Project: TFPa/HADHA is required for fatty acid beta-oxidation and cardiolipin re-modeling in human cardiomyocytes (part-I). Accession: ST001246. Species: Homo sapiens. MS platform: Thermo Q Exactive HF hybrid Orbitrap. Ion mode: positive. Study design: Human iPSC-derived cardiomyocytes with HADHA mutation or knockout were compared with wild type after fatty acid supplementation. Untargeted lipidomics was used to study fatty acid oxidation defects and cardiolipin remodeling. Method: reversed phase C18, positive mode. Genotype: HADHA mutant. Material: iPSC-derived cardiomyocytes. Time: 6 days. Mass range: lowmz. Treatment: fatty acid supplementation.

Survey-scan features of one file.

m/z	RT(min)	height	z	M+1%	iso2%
217.9671	7.60	1.5e5	-	-	-
165.9255	7.60	5.1e4	-	-	-
130.1543	7.60	1.9e5	-	-	-
210.3150	7.60	1.6e5	-	-	-
448.3505	7.60	1.0e5	-	-	-
214.0603	7.60	5.9e4	-	-	-
195.1859	7.60	5.8e4	-	-	-
217.1050	7.60	5.0e4	-	-	-
213.2321	7.63	2.1e5	-	-	-
214.1465	7.63	1.8e5	-	-	-
214.9534	7.63	1.6e5	-	-	-
220.0510	7.63	1.0e5	-	-	-
465.3768	7.63	5.9e4	-	-	-
310.2010	7.63	5.3e4	-	-	-
199.1827	7.64	6.3e4	-	-	-
316.7764	7.64	5.4e4	-	-	-
172.1526	7.65	5.3e4	-	-	-
140.9036	7.66	4.7e4	-	-	-
338.3416	7.66	2.0e5	-	-	-
415.2727	7.66	2.0e5	-	-	-
288.9218	7.66	1.4e5	-	-	-
382.2861	7.66	9.8e4	-	-	-
353.2661	7.66	9.5e4	-	-	-
192.0736	7.66	9.3e4	-	-	-
436.3257	7.66	7.6e4	-	-	-
150.0232	7.66	6.5e4	-	-	-
391.2993	7.66	6.0e4	-	-	-
341.7981	7.66	4.9e4	-	-	-
685.4348	7.66	4.9e4	-	-	-
160.0144	7.66	4.8e4	-	-	-
184.1445	7.67	1.2e5	-	-	-
157.1165	7.67	1.2e5	-	-	-
284.9103	7.67	1.0e5	-	-	-
188.0618	7.67	9.7e4	-	-	-
178.1228	7.67	5.7e4	-	-	-
353.9859	7.67	4.9e4	-	-	-
264.8526	7.68	1.2e5	-	-	-
167.1542	7.68	9.8e4	-	-	-
197.1783	7.68	4.8e4	-	-	-
190.1223	7.69	4.8e4	-	-	-
334.8373	7.69	5.6e4	-	-	-
151.0965	7.69	5.3e4	-	-	-
344.8656	7.69	4.8e4	-	-	-
228.2324	7.70	9.8e4	-	-	-
222.8791	7.70	8.4e4	-	-	-
450.3579	7.72	1.3e5	-	-	-
359.0995	7.72	1.1e5	-	-	-
420.8850	7.72	5.5e4	-	-	-
764.5732	7.72	5.0e4	-	-	-
415.2114	7.72	1.8e5	-	-	-
308.2073	7.72	1.0e5	-	-	-
170.1175	7.72	5.5e4	-	-	-
430.2438	7.73	5.6e4	-	-	-
213.1604	7.73	5.5e4	-	-	-
430.6962	7.73	4.9e4	-	-	-
372.7380	7.74	1.3e5	-	-	-
803.5419	7.74	1.2e5	-	-	-
145.1781	7.74	9.7e4	-	-	-
163.1293	7.74	6.2e4	-	-	-
207.0921	7.74	5.0e4	-	-	-
214.0704	7.75	2.4e5	-	-	-
214.1122	7.75	1.5e5	-	-	-
274.2742	7.75	1.5e5	-	-	-
342.8688	7.75	1.2e5	-	-	-
151.0304	7.75	8.0e4	-	-	-
410.8564	7.75	8.0e4	-	-	-
200.1919	7.76	1.4e5	-	-	-
243.9417	7.76	1.2e5	-	-	-
353.9859	7.76	6.3e4	-	-	-
316.7764	7.76	5.5e4	-	-	-
334.8371	7.76	5.2e4	-	-	-
179.1431	7.77	1.3e5	-	-	-
214.0623	7.77	1.0e5	-	-	-
276.8786	7.77	6.6e4	-	-	-
196.1803	7.78	2.1e5	-	-	-
146.0634	7.78	1.7e5	-	-	-
130.1507	7.78	7.4e4	-	-	-
140.9036	7.78	5.4e4	-	-	-
136.0216	7.78	5.0e4	-	-	-
122.0965	7.78	1.1e5	-	-	-
214.1490	7.79	1.3e5	-	-	-
157.1699	7.79	5.8e4	-	-	-
210.9061	7.79	5.3e4	-	-	-
252.0456	7.80	1.5e5	-	-	-
149.0163	7.81	1.9e5	-	-	-
259.1473	7.81	1.2e5	-	-	-
465.3768	7.81	1.0e5	-	-	-
362.9264	7.81	9.8e4	-	-	-
550.6280	7.81	9.5e4	-	-	-
217.1049	7.81	5.9e4	-	-	-
391.2996	7.81	5.8e4	-	-	-
344.8657	7.81	5.2e4	-	-	-
346.8805	7.81	5.9e4	-	-	-
159.0266	7.81	5.8e4	-	-	-
196.1591	7.82	1.8e5	-	-	-
142.9964	7.82	1.7e5	-	-	-
362.0177	7.82	1.2e5	-	-	-
294.9391	7.82	1.1e5	-	-	-
225.8814	7.82	1.1e5	-	-	-
187.1262	7.82	1.1e5	-	-	-
196.1561	7.82	9.4e4	-	-	-
136.0871	7.82	6.0e4	-	-	-
222.8792	7.82	5.9e4	-	-	-
186.0544	7.83	1.7e5	-	-	-
366.2501	7.83	6.5e4	-	-	-
136.0618	7.83	5.0e4	-	-	-
130.1659	7.84	2.2e5	-	-	-
151.0275	7.84	2.0e5	-	-	-
149.0302	7.84	1.9e5	-	-	-
195.1859	7.84	1.1e5	-	-	-
141.9586	7.84	9.9e4	-	-	-
158.9641	7.84	1.8e5	-	-	-
210.3126	7.84	1.6e5	-	-	-
297.2899	7.84	1.1e5	-	-	-
133.1416	7.84	1.0e5	-	-	-
413.2497	7.84	5.2e4	-	-	-
172.2061	7.84	4.7e4	-	-	-
214.1460	7.85	1.7e5	-	-	-
213.2320	7.85	1.6e5	-	-	-
214.9524	7.85	1.6e5	-	-	-
220.0510	7.86	1.1e5	-	-	-
382.2856	7.86	6.1e4	-	-	-
420.8849	7.86	5.3e4	-	-	-
214.1154	7.87	8.8e4	-	-	-
366.2775	7.87	5.4e4	-	-	-
324.8079	7.87	5.4e4	-	-	-
142.0975	7.87	4.7e4	-	-	-
284.2776	7.87	5.4e4	-	-	-
214.0350	7.88	1.2e5	-	-	-
685.4355	7.88	8.6e4	-	-	-
199.1827	7.88	7.1e4	-	-	-
353.9861	7.88	5.7e4	-	-	-
764.5727	7.88	5.6e4	-	-	-
170.1541	7.88	5.0e4	-	-	-
416.2143	7.88	4.7e4	-	-	-
314.7794	7.89	1.5e5	-	-	-
130.1658	7.90	2.0e5	-	-	-
372.7381	7.90	1.0e5	-	-	-
136.1121	7.90	6.3e4	-	-	-
186.1854	7.90	5.6e4	-	-	-
266.8495	7.90	4.8e4	-	-	-
217.9696	7.91	1.5e5	-	-	-
165.1136	7.92	1.1e5	-	-	-
232.1139	7.92	7.4e4	-	-	-
151.0965	7.92	6.0e4	-	-	-
520.4357	7.92	5.1e4	-	-	-
214.0314	7.93	2.1e5	-	-	-
217.9663	7.93	1.6e5	-	-	-
213.2286	7.93	1.2e5	-	-	-
326.2231	7.93	1.0e5	-	-	-
216.0801	7.93	6.4e4	-	-	-
186.0530	7.93	6.1e4	-	-	-
315.2102	7.93	5.8e4	-	-	-
410.8562	7.93	5.2e4	-	-	-
141.9586	7.93	4.7e4	-	-	-
196.1799	7.93	1.8e5	-	-	-
197.1676	7.93	1.2e5	-	-	-
172.1333	7.93	6.7e4	-	-	-
338.3417	7.94	2.0e5	-	-	-
381.2969	7.94	1.7e5	-	-	-
189.0733	7.94	1.6e5	-	-	-
351.9886	7.94	1.5e5	-	-	-
353.2659	7.94	1.4e5	-	-	-
664.4569	7.94	1.3e5	-	-	-
430.2435	7.94	1.2e5	-	-	-
335.8687	7.94	1.1e5	-	-	-
533.4424	7.94	6.6e4	-	-	-
346.8806	7.94	6.1e4	-	-	-
130.1533	7.95	2.3e5	-	-	-
214.0663	7.95	1.5e5	-	-	-
161.1171	7.95	6.7e4	-	-	-
341.7982	7.96	6.1e4	-	-	-
663.4534	7.96	2.0e5	-	-	-
301.1945	7.96	1.5e5	-	-	-
151.0305	7.96	5.4e4	-	-	-
210.3157	7.97	1.5e5	-	-	-
228.1961	7.97	1.0e5	-	-	-
336.8516	7.97	4.6e4	-	-	-
214.0706	7.98	2.3e5	-	-	-
214.9555	7.98	1.4e5	-	-	-
214.1121	7.98	1.2e5	-	-	-
136.0871	7.98	5.5e4	-	-	-
196.1591	7.99	1.9e5	-	-	-
268.8645	7.99	6.1e4	-	-	-
319.1127	7.99	5.9e4	-	-	-
391.2989	7.99	6.8e4	-	-	-
210.9060	7.99	5.3e4	-	-	-
550.6287	8.00	1.1e5	-	-	-
374.7349	8.00	6.2e4	-	-	-
214.0312	8.01	1.7e5	-	-	-
207.0922	8.01	4.9e4	-	-	-
352.8974	8.02	1.2e5	-	-	-
172.1526	8.02	1.2e5	-	-	-
803.5425	8.02	6.3e4	-	-	-
399.7570	8.02	4.8e4	-	-	-
647.5585	8.02	2.1e5	1	65	-
750.5574	8.02	2.0e5	-	-	-
454.2930	8.02	5.7e4	-	-	-
342.1677	8.03	2.0e5	-	-	-
178.0950	8.03	1.9e5	-	-	-
419.3154	8.03	1.8e5	-	-	-
210.0842	8.03	1.4e5	-	-	-
192.0735	8.03	1.4e5	-	-	-
441.2972	8.03	1.4e5	-	-	-
279.1820	8.03	1.2e5	-	-	-
436.3257	8.03	1.1e5	-	-	-
685.4346	8.03	9.4e4	-	-	-
258.1154	8.03	9.3e4	-	-	-
316.7765	8.03	8.7e4	-	-	-
282.2791	8.03	5.3e4	-	-	-
692.4213	8.04	2.0e5	-	-	-
196.8652	8.04	1.9e5	-	-	-
415.2725	8.04	1.8e5	-	-	-
465.3764	8.04	1.1e5	-	-	-
362.9262	8.04	6.3e4	-	-	-
157.1698	8.04	5.7e4	-	-	-
279.0940	8.04	5.2e4	-	-	-
196.1801	8.05	1.9e5	-	-	-
368.2701	8.05	1.6e5	-	-	-
282.1674	8.05	1.2e5	-	-	-
218.1209	8.05	1.0e5	-	-	-
664.4571	8.05	5.9e4	-	-	-
186.0446	8.05	5.2e4	-	-	-
188.0615	8.05	1.1e5	-	-	-
159.0266	8.05	6.1e4	-	-	-
222.8792	8.05	6.1e4	-	-	-
137.0710	8.06	1.0e5	-	-	-
192.8452	8.06	4.9e4	-	-	-
196.1836	8.07	8.9e4	-	-	-
335.8686	8.07	5.7e4	-	-	-
140.9035	8.07	4.9e4	-	-	-
214.1458	8.08	1.5e5	-	-	-
366.2501	8.08	6.0e4	-	-	-
190.0499	8.08	1.5e5	-	-	-
258.1497	8.08	1.4e5	-	-	-
538.3982	8.08	1.3e5	-	-	-
220.0510	8.08	5.7e4	-	-	-
515.4124	8.08	5.4e4	-	-	-
326.2230	8.08	5.3e4	-	-	-
258.1154	8.08	5.1e4	-	-	-
150.0232	8.09	6.6e4	-	-	-
225.8815	8.10	5.2e4	-	-	-
140.1434	8.10	4.9e4	-	-	-
196.1591	8.11	2.0e5	-	-	-
142.9481	8.11	1.1e5	-	-	-
284.2777	8.11	1.0e5	-	-	-
195.1859	8.11	9.4e4	-	-	-
199.1827	8.11	5.3e4	-	-	-
196.1797	8.11	1.8e5	-	-	-
420.8846	8.11	1.3e5	-	-	-
430.2436	8.12	1.0e5	-	-	-
139.0478	8.13	1.2e5	-	-	-
149.0163	8.14	2.2e5	-	-	-
154.0443	8.14	1.1e5	-	-	-
174.1277	8.14	5.0e4	-	-	-
803.5425	8.14	1.1e5	-	-	-
410.8561	8.14	6.2e4	-	-	-
680.4804	8.14	6.1e4	-	-	-
160.0145	8.14	5.5e4	-	-	-
218.1515	8.15	1.2e5	-	-	-
158.1902	8.15	4.8e4	-	-	-
264.8525	8.16	1.0e5	-	-	-
128.9535	8.16	9.6e4	-	-	-
362.0173	8.16	5.6e4	-	-	-
186.1854	8.16	4.7e4	-	-	-
210.3126	8.17	1.7e5	-	-	-
144.0638	8.17	5.0e4	-	-	-
142.9964	8.17	1.5e5	-	-	-
214.1483	8.17	1.5e5	-	-	-
228.2325	8.17	1.1e5	-	-	-
392.7953	8.17	5.1e4	-	-	-
196.1795	8.19	1.6e5	-	-	-
165.1136	8.19	1.4e5	-	-	-
448.3501	8.19	1.0e5	-	-	-
186.0542	8.20	1.4e5	-	-	-
449.3375	8.20	1.1e5	-	-	-
184.9857	8.20	6.1e4	-	-	-
157.1699	8.20	5.3e4	-	-	-
130.1492	8.20	4.9e4	-	-	-
581.2982	8.20	4.6e4	-	-	-
130.1535	8.20	2.3e5	-	-	-
136.0217	8.20	8.9e4	-	-	-
391.2988	8.20	5.8e4	-	-	-
339.8017	8.20	5.2e4	-	-	-
274.2741	8.21	1.3e5	-	-	-
312.7821	8.21	9.2e4	-	-	-
199.1827	8.21	6.3e4	-	-	-
142.0975	8.21	5.2e4	-	-	-
151.0304	8.21	4.9e4	-	-	-
130.0500	8.22	1.0e5	-	-	-
346.8806	8.22	5.0e4	-	-	-
214.0701	8.23	2.0e5	-	-	-
149.0338	8.23	6.1e4	-	-	-
196.1798	8.23	1.6e5	-	-	-
282.2791	8.23	4.8e4	-	-	-
140.1434	8.24	5.1e4	-	-	-
142.1227	8.25	5.0e4	-	-	-
159.0266	8.26	8.2e4	-	-	-
214.1087	8.26	2.3e5	-	-	-
214.1454	8.26	1.6e5	-	-	-
237.0761	8.26	1.5e5	-	-	-
172.1333	8.26	5.7e4	-	-	-
196.1791	8.27	1.9e5	-	-	-
152.1069	8.27	6.1e4	-	-	-
308.2073	8.27	5.1e4	-	-	-
220.1675	8.27	4.7e4	-	-	-
371.3155	8.28	1.2e5	-	-	-
167.1542	8.28	1.1e5	-	-	-
156.1383	8.28	1.1e5	-	-	-
335.8687	8.28	1.0e5	-	-	-
241.2222	8.28	5.5e4	-	-	-
432.2380	8.29	2.1e5	-	-	-
188.0618	8.29	1.1e5	-	-	-
178.1227	8.29	1.1e5	-	-	-
213.1605	8.29	8.3e4	-	-	-
533.4425	8.29	5.7e4	-	-	-
751.5618	8.29	1.0e5	-	-	-
132.1657	8.31	1.7e5	-	-	-
146.1540	8.31	1.3e5	-	-	-
151.0965	8.31	1.2e5	-	-	-
410.8556	8.31	1.0e5	-	-	-
212.1972	8.31	5.1e4	-	-	-
284.9102	8.32	1.1e5	-	-	-
136.0215	8.32	5.3e4	-	-	-
214.1120	8.33	1.3e5	-	-	-
214.0622	8.33	1.1e5	-	-	-
366.2501	8.33	6.1e4	-	-	-
214.1156	8.34	1.2e5	-	-	-
266.8495	8.34	7.9e4	-	-	-
194.1488	8.34	6.1e4	-	-	-
186.1854	8.34	5.8e4	-	-	-
213.1605	8.34	5.6e4	-	-	-
324.8081	8.34	5.1e4	-	-	-
196.1797	8.35	1.8e5	-	-	-
217.1049	8.35	1.4e5	-	-	-
316.7763	8.35	1.3e5	-	-	-
664.4565	8.35	5.9e4	-	-	-
178.0951	8.35	1.7e5	-	-	-
184.9858	8.35	9.6e4	-	-	-
391.2997	8.35	6.3e4	-	-	-
130.1535	8.36	2.3e5	-	-	-
301.1210	8.36	1.1e5	-	-	-
158.0965	8.36	1.1e5	-	-	-
197.1676	8.36	1.1e5	-	-	-
128.9535	8.36	9.7e4	-	-	-
151.0304	8.36	5.9e4	-	-	-
341.7983	8.36	5.4e4	-	-	-
125.9863	8.37	1.2e5	-	-	-
222.8792	8.37	9.6e4	-	-	-
362.9265	8.37	5.9e4	-	-	-
170.1175	8.38	9.2e4	-	-	-
284.2776	8.38	6.3e4	-	-	-
140.1435	8.38	4.8e4	-	-	-
197.1676	8.38	1.0e5	-	-	-
220.0510	8.38	5.5e4	-	-	-
133.1417	8.38	5.2e4	-	-	-
140.9036	8.38	4.9e4	-	-	-
288.9219	8.39	1.7e5	-	-	-
294.9392	8.39	5.9e4	-	-	-
214.0322	8.40	1.6e5	-	-	-
214.9529	8.40	1.5e5	-	-	-
214.0668	8.40	1.3e5	-	-	-
269.2262	8.40	7.8e4	-	-	-
199.1826	8.40	6.1e4	-	-	-
232.1138	8.41	5.8e4	-	-	-
170.0274	8.41	5.6e4	-	-	-
130.1540	8.42	1.9e5	-	-	-
352.8974	8.43	1.3e5	-	-	-
178.0951	8.44	1.7e5	-	-	-
259.1473	8.44	1.5e5	-	-	-
210.3155	8.44	1.3e5	-	-	-
130.0500	8.44	5.7e4	-	-	-
282.2792	8.44	4.6e4	-	-	-
315.2101	8.44	1.1e5	-	-	-
264.8525	8.44	5.7e4	-	-	-
410.8561	8.44	5.1e4	-	-	-
357.1474	8.44	4.8e4	-	-	-
130.1532	8.45	2.2e5	-	-	-
685.4355	8.45	5.1e4	-	-	-
383.3085	8.45	5.1e4	-	-	-
213.2313	8.46	1.6e5	-	-	-
346.8806	8.46	5.6e4	-	-	-
190.0499	8.47	1.5e5	-	-	-
312.7822	8.47	1.1e5	-	-	-
201.0582	8.47	7.9e4	-	-	-
160.0145	8.47	5.3e4	-	-	-
338.3416	8.47	1.9e5	-	-	-
335.8684	8.47	1.0e5	-	-	-
374.7349	8.47	5.8e4	-	-	-
266.1474	8.47	4.7e4	-	-	-
159.0266	8.48	9.5e4	-	-	-
433.2418	8.48	4.7e4	-	-	-
136.0871	8.49	5.6e4	-	-	-
751.5614	8.50	1.0e5	-	-	-
172.1332	8.50	4.9e4	-	-	-
214.0631	8.50	1.5e5	-	-	-
399.7570	8.50	5.3e4	-	-	-
130.1317	8.50	4.6e4	-	-	-
218.0844	8.51	2.1e5	-	-	-
210.0842	8.51	1.8e5	-	-	-
